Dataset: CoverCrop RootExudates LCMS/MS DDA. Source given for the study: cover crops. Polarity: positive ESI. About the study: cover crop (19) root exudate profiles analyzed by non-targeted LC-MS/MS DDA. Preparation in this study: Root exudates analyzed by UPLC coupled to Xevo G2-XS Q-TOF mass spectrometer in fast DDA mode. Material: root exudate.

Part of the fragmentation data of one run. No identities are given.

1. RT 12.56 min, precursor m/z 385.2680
97.0967 20; 135.1132 30; 146.1049 18; 148.1248 29; 152.0464 28;
186.9075 20; 193.0906 29; 203.0517 26; 211.0980 27; 228.1123 18;
233.1020 18; 238.1419 31; 259.7226 19; 268.1284 20; 271.1184 19;
297.1700 35; 303.2550 39; 315.1730 21; 327.2401 20; 342.0004 22;
344.2292 37; 345.2107 20; 349.2191 100; 350.1963 18; 350.3260 25;
367.1880 18; 367.2953 19; 368.2974 22

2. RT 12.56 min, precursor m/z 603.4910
146.0938 32; 167.9184 30; 217.0409 30; 252.0642 30; 255.0837 40;
277.0391 32; 291.2275 33; 322.1463 52; 332.0674 32; 334.8623 38;
358.8860 30; 366.9817 37; 381.0132 32; 417.2052 32; 421.0268 52;
425.2900 38; 437.2219 62; 444.2603 48; 451.3471 100; 471.1754 37;
509.3387 32; 544.9001 41; 559.3416 33; 563.3412 35; 564.4094 46;
569.3858 32; 586.3499 56; 601.4635 41

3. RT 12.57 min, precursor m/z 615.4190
134.0911 67; 139.9131 62; 198.8548 56; 219.0660 92; 223.0481 46;
226.9991 46; 259.9915 56; 263.1233 54; 313.6698 46; 325.1866 56;
334.2293 85; 335.2352 56; 337.2048 80; 445.2665 46; 446.8402 100;
483.2864 46; 489.4217 64; 490.3056 67; 575.2260 56; 597.4487 97

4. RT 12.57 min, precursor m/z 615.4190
221.1881 18; 265.1016 20; 285.1227 18; 286.8600 27; 297.1498 22;
346.0390 22; 349.2540 19; 357.1578 34; 388.3092 18; 390.2382 20;
413.1620 18; 469.1333 18; 474.2135 21; 498.2779 23; 513.4227 24;
522.7090 25; 553.3776 24; 559.0046 18; 570.3702 100; 577.3841 25;
587.0477 22; 597.3935 32

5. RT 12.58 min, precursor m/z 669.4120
123.0388 35; 147.1025 33; 191.1235 37; 263.0839 60; 284.2672 35;
301.0775 33; 328.2997 47; 333.2073 33; 356.9262 32; 398.2389 32;
407.2762 37; 464.7827 32; 482.9193 49; 509.3689 32; 524.3306 33;
571.3974 42; 577.3247 32; 584.0223 44; 587.1855 32; 606.4160 100;
624.4671 32; 637.2835 32; 640.5483 33; 651.4911 51

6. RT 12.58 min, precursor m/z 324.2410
71.0498 14; 83.0535 23; 83.0852 13; 93.0699 13; 95.0827 15;
98.9688 17; 107.0802 15; 120.0927 23; 144.0854 20; 150.0118 13;
159.1102 14; 187.0768 15; 187.1496 13; 190.1564 14; 193.1176 14;
209.0706 13; 215.8911 18; 224.1107 15; 251.0810 14; 251.1361 17;
282.1812 13; 283.1320 15; 283.2567 43; 284.1145 40; 284.2718 19;
295.1443 14; 310.0939 13; 324.2377 100

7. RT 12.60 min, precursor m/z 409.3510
81.0729 4; 95.0907 7; 99.0907 7; 100.1153 7; 133.1020 5;
136.1130 3; 145.0993 3; 147.1169 3; 165.0883 2; 206.1367 3;
209.2007 6; 210.1863 100; 211.1846 6; 211.1920 23; 221.0963 3;
227.2152 19; 241.0269 3; 259.2052 3; 277.2606 3; 285.2561 3;
295.2609 4; 319.3224 3; 321.1936 9; 330.1735 3; 369.0841 3;
369.1572 3; 390.3535 2; 392.2653 7

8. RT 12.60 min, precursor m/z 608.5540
127.1116 4; 153.0918 3; 209.1978 2; 209.2067 2; 210.1846 100;
210.1928 34; 211.1913 16; 216.1382 3; 227.2087 15; 227.2179 34;
228.2165 5; 234.9900 3; 251.0626 2; 291.1273 2; 292.1670 5;
335.2443 5; 353.8676 3; 367.9946 3; 391.3630 3; 392.3607 21;
392.3767 5; 393.3613 3; 409.3660 15; 409.3805 28; 410.3979 3;
440.2623 3; 566.1282 4; 608.5494 3

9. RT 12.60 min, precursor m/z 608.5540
95.0825 4; 133.0902 5; 210.1856 100; 211.1834 10; 217.0450 3;
227.2146 68; 228.2163 3; 275.0856 3; 291.2256 5; 336.2924 4;
355.0820 5; 364.9697 4; 391.3628 4; 392.3527 6; 392.3720 10;
409.3540 4; 409.3752 52; 409.3931 20; 410.3818 13; 410.3974 5;
439.3385 4; 485.2937 4; 511.4066 4; 545.8866 4; 546.4517 3;
550.9977 4; 565.4886 4; 608.5614 4

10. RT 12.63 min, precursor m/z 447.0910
73.0452 17; 147.0655 40; 150.0496 10; 152.0557 14; 181.0827 8;
190.0258 15; 207.0237 14; 207.0380 100; 208.0305 12; 208.0447 8;
209.0278 13; 209.0373 18; 209.1150 7; 223.0662 23; 245.1224 13;
261.0746 8; 273.1792 7; 275.0930 8; 281.2085 13; 326.9864 23;
341.0196 75; 342.0204 26; 343.0221 34; 344.0177 28; 365.1406 9;
367.1382 8; 406.9868 15; 407.2966 21

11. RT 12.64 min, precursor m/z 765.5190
81.0692 3; 186.0465 3; 252.1649 3; 278.1828 4; 283.2648 4;
285.9987 4; 320.2592 4; 392.2474 3; 420.3493 4; 439.2428 3;
440.1322 3; 468.2611 6; 495.3217 3; 517.2751 4; 529.0123 4;
536.0894 3; 546.8457 3; 598.3431 4; 598.3623 3; 619.4089 3;
625.4525 3; 629.3145 4; 684.9396 3; 705.0197 4; 724.9428 4;
729.5468 4; 748.2109 4; 765.5112 100

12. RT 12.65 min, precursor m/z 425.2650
96.9196 30; 112.0472 82; 129.0760 62; 145.0944 31; 147.1174 31;
159.1106 44; 161.0984 38; 172.9868 33; 182.1444 34; 182.1647 100;
183.1581 36; 201.0075 39; 201.0969 46; 201.1328 54; 211.1540 39;
239.1804 30; 244.1490 39; 245.1548 44; 245.8959 34; 255.2106 41;
281.7051 41; 289.2848 31; 339.2049 57; 366.1992 59; 383.1828 84;
384.2895 31; 385.2440 36; 385.2969 36

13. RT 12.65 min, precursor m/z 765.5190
173.0967 5; 243.0462 4; 317.1985 7; 339.2253 5; 414.1886 6;
435.1929 7; 440.8149 4; 450.2426 4; 490.0807 4; 523.3923 5;
555.2303 5; 561.3308 4; 598.3361 4; 598.9150 4; 600.2429 6;
611.7748 6; 651.4420 5; 653.1746 4; 674.3918 9; 679.3714 4;
684.9864 6; 685.3520 4; 697.3210 5; 703.3948 6; 705.4681 7;
743.4612 6; 747.4771 9; 765.5231 100

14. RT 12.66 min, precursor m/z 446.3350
73.0383 24; 74.0531 20; 95.0854 23; 115.0706 21; 133.0300 27;
147.0651 77; 147.0812 33; 153.0126 57; 165.1070 35; 206.0549 39;
219.0741 22; 223.0632 30; 224.0639 26; 265.1849 21; 266.0320 24;
308.1964 20; 316.1491 20; 340.0459 24; 341.0128 100; 342.0195 55;
343.0139 55; 392.4177 29; 401.1761 27; 405.3173 30; 406.2834 29;
406.3041 28; 406.3195 32; 406.4003 22

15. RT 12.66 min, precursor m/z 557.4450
119.0747 50; 124.0804 68; 272.1159 71; 273.0477 55; 275.1361 71;
288.1317 47; 299.2007 53; 338.3436 50; 358.2693 74; 392.9790 87;
406.2860 50; 445.3225 55; 448.9084 84; 456.3117 47; 485.2712 63;
513.3847 47; 516.3090 53; 517.1665 66; 517.3475 63; 522.3865 47;
540.2487 100

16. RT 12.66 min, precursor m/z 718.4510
133.0955 74; 160.9629 67; 208.1147 62; 215.1470 100; 336.1826 69;
375.2770 46; 458.2717 62; 512.3113 54; 520.2135 62; 548.4736 46;
577.4938 59; 591.3713 67; 634.4286 46; 677.2288 49; 678.5184 49;
704.6423 62

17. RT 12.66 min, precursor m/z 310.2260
81.0673 40; 163.1199 51; 171.1003 45; 186.1277 45; 204.1053 54;
213.1541 40; 215.1401 54; 241.1124 42; 251.1491 42; 252.9664 45;
264.1382 54; 266.1861 45; 267.1547 58; 269.0046 40; 310.2304 100

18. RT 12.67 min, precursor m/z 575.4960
109.1009 37; 156.1370 39; 182.9885 61; 289.0140 39; 289.1328 35;
331.2036 41; 352.1841 47; 375.2613 35; 376.2426 57; 376.3274 84;
395.2183 39; 395.2747 100; 395.2912 35; 396.2856 37; 408.9363 35;
433.2630 35; 450.4247 37; 457.2212 35; 462.3175 61; 480.4496 41;
488.2963 41; 529.2644 35; 530.4052 61; 534.3649 45; 536.1708 39;
536.2239 67; 557.3586 65; 558.3420 41

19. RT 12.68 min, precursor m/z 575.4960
100.1122 26; 139.9151 43; 219.0364 21; 248.0782 20; 278.1982 21;
296.1443 19; 309.1813 21; 317.2058 26; 323.0247 19; 343.2323 19;
363.2908 21; 376.2382 22; 395.2856 22; 407.1506 23; 431.2607 100;
477.3384 26; 507.3550 21; 515.2548 39; 515.3491 19; 531.3941 19;
534.2403 19; 558.3801 26; 559.1819 26

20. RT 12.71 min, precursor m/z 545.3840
122.0784 73; 145.1129 77; 178.1270 69; 201.1483 77; 225.1160 77;
230.1180 81; 245.0743 73; 245.1874 69; 268.1742 88; 271.0746 81;
291.0204 96; 297.0652 100; 299.0036 77; 398.8696 77; 447.2310 77;
504.2132 81; 505.3409 69

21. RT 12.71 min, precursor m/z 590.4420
101.0561 13; 119.9579 20; 173.0661 35; 201.1487 11; 221.0867 13;
241.0033 13; 303.0882 14; 351.2487 16; 353.8823 15; 377.2574 21;
408.4579 24; 433.2997 26; 449.1859 13; 488.1623 12; 497.7034 22;
527.4670 13; 545.2999 12; 545.4560 11; 590.4496 100

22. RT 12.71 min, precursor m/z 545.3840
142.9406 36; 201.1525 33; 236.1792 64; 261.1127 55; 277.1627 40;
303.1521 49; 327.2624 40; 331.1787 35; 331.2030 36; 343.1936 40;
379.2339 69; 417.2715 38; 420.2776 42; 463.2021 60; 466.2975 47;
499.3041 36; 499.3703 33; 505.3392 42; 505.3824 100; 506.2674 49;
527.3982 51

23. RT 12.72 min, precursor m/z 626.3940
123.1183 30; 145.0238 29; 177.1448 51; 221.2438 43; 223.1296 30;
272.1195 49; 301.1096 33; 321.1927 44; 342.2429 44; 355.0759 100;
357.0638 35; 362.1635 29; 369.0815 37; 427.2888 33; 445.1234 32;
452.7289 32; 464.9934 62; 491.2108 29; 501.2773 30; 525.2335 29;
552.3361 30; 585.3920 29; 604.4037 32; 618.7844 29

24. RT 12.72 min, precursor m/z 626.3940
115.0812 100; 173.1137 29; 175.1194 44; 195.0973 22; 211.1019 22;
233.1291 22; 235.1515 22; 252.1996 20; 269.0385 24; 275.1519 46;
276.1775 22; 285.2899 21; 297.0260 24; 311.3050 22; 324.1521 23;
365.2684 22; 396.3862 23; 429.0936 33; 441.2344 28; 453.0604 60;
485.9001 21; 517.1205 26; 530.7730 21; 557.4725 37; 585.2656 24;
586.2613 43; 603.4116 79; 609.4478 22

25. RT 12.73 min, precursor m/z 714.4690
89.0701 6; 159.1438 10; 176.1374 4; 227.1362 8; 232.1304 4;
236.1204 6; 255.2042 4; 341.0098 4; 445.3596 5; 478.1999 4;
481.2688 4; 510.3954 5; 519.4072 4; 547.2456 5; 565.1358 4;
575.5054 4; 584.3199 5; 597.4315 12; 656.3749 6; 665.5753 6;
672.3979 4; 674.2364 4; 677.5502 4; 679.5001 4; 685.7621 5;
697.9300 4; 706.9693 6; 714.4764 100

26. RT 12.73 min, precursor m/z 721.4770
133.0437 41; 212.8367 51; 285.1204 39; 295.1452 35; 335.2523 53;
341.0823 55; 353.1641 39; 364.9853 37; 368.9730 43; 372.1739 61;
414.9854 51; 442.1225 43; 474.4179 100; 484.0977 69; 512.3870 43;
519.2685 43; 573.9180 100; 580.4992 55; 648.4698 49; 663.9240 47;
680.4274 37; 681.2813 49; 681.4648 51; 704.6135 39; 704.6511 65

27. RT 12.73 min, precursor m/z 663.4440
210.1607 49; 267.1544 44; 273.1665 100; 325.1878 81; 377.1109 47;
405.2203 77; 413.7246 98; 458.6514 42; 473.2578 63; 531.4036 42;
535.3323 95; 575.1104 65; 608.8735 56; 627.4827 63; 628.3998 70;
637.9106 95; 640.4059 65

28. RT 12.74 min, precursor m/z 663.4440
205.0622 28; 215.1452 30; 274.9888 28; 287.1978 34; 304.1064 27;
329.8286 41; 349.1832 28; 363.1817 32; 372.1807 37; 407.2131 39;
410.3218 28; 440.2097 46; 478.2494 39; 486.9020 27; 521.3495 28;
535.2703 63; 552.3169 34; 557.5772 31; 559.2804 100; 566.5948 39;
574.4035 38; 577.3921 32; 600.4479 52; 607.3773 66; 623.2473 28;
624.2156 28; 624.3777 61; 642.3137 34

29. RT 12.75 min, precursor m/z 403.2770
69.0705 24; 80.9467 22; 97.1085 29; 119.0464 24; 121.1004 31;
137.0448 34; 147.1182 24; 149.0369 24; 163.0505 49; 163.1147 28;
164.0631 33; 174.1451 28; 175.1499 29; 176.0564 30; 179.1792 36;
181.0737 30; 184.8943 74; 189.0737 26; 189.0826 48; 191.0753 29;
197.1366 34; 208.1351 100; 211.0608 31; 275.1933 46; 284.2733 38;
291.1821 37; 364.1975 29; 367.3306 26

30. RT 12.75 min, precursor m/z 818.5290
360.0717 5; 388.9842 5; 509.2302 5; 531.0585 6; 541.3018 5;
634.7261 5; 639.3045 5; 642.6423 8; 693.4258 5; 760.9054 7;
761.4704 5; 773.2650 11; 778.3744 8; 795.4918 5; 800.5178 5;
818.5367 100
